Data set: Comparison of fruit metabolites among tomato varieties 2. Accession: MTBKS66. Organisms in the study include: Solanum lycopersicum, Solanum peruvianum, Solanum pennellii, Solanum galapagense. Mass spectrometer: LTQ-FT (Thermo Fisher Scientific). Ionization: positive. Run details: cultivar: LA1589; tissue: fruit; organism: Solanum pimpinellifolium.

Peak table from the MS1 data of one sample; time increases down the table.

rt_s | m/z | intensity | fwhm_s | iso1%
840 | 266.233 | 2.4e4 | 24 | -
840 | 142.097 | 2.4e4 | 13 | -
840 | 540.946 | 2.3e4 | 10 | -
840 | 541.281 | 1.1e4 | 11 | -
840 | 810.432 | 9.4e3 | 20 | -
840 | 812.418 | 9.1e3 | 30 | -
842 | 443.212 | 4.0e4 | 10 | -
842 | 378.039 | 1.6e4 | 10 | -
842 | 198.185 | 1.2e4 | 7 | -
843 | 818.912 | 1.3e4 | 18 | -
845 | 580.169 | 8.8e4 | 10 | -
845 | 474.154 | 6.1e4 | 10 | -
846 | 381.035 | 1.5e4 | 23 | -
848 | 488.132 | 1.7e4 | 8 | -
852 | 207.109 | 3.4e4 | 15 | -
852 | 611.286 | 3.2e4 | 74 | -
853 | 466.169 | 5.9e4 | 10 | -
853 | 566.152 | 4.9e4 | 12 | -
855 | 208.110 | 2.4e4 | 12 | -
855 | 207.115 | 2.0e4 | 20 | -
857 | 550.157 | 4.9e4 | 8 | -
857 | 810.878 | 1.5e4 | 48 | -
858 | 458.201 | 3.3e4 | 5 | -
862 | 286.074 | 8.4e4 | 10 | -
862 | 276.053 | 3.3e4 | 8 | -
863 | 377.041 | 5.2e4 | 81 | -
863 | 249.206 | 2.6e4 | 15 | -
865 | 272.097 | 2.5e4 | 5 | -
865 | 266.232 | 2.1e4 | 7 | -
865 | 173.128 | 7.1e3 | 7 | -
866 | 312.130 | 8.2e4 | 8 | -
868 | 811.417 | 8.8e4 | 129 | -
868 | 294.264 | 2.5e4 | 28 | -
868 | 195.088 | 1.7e4 | 21 | -
868 | 198.185 | 1.4e4 | 17 | -
868 | 380.023 | 4.8e3 | 12 | -
870 | 379.038 | 5.1e4 | 23 | -
870 | 142.097 | 3.1e4 | 14 | -
870 | 443.212 | 2.0e4 | 5 | -
870 | 324.207 | 1.1e4 | 20 | -
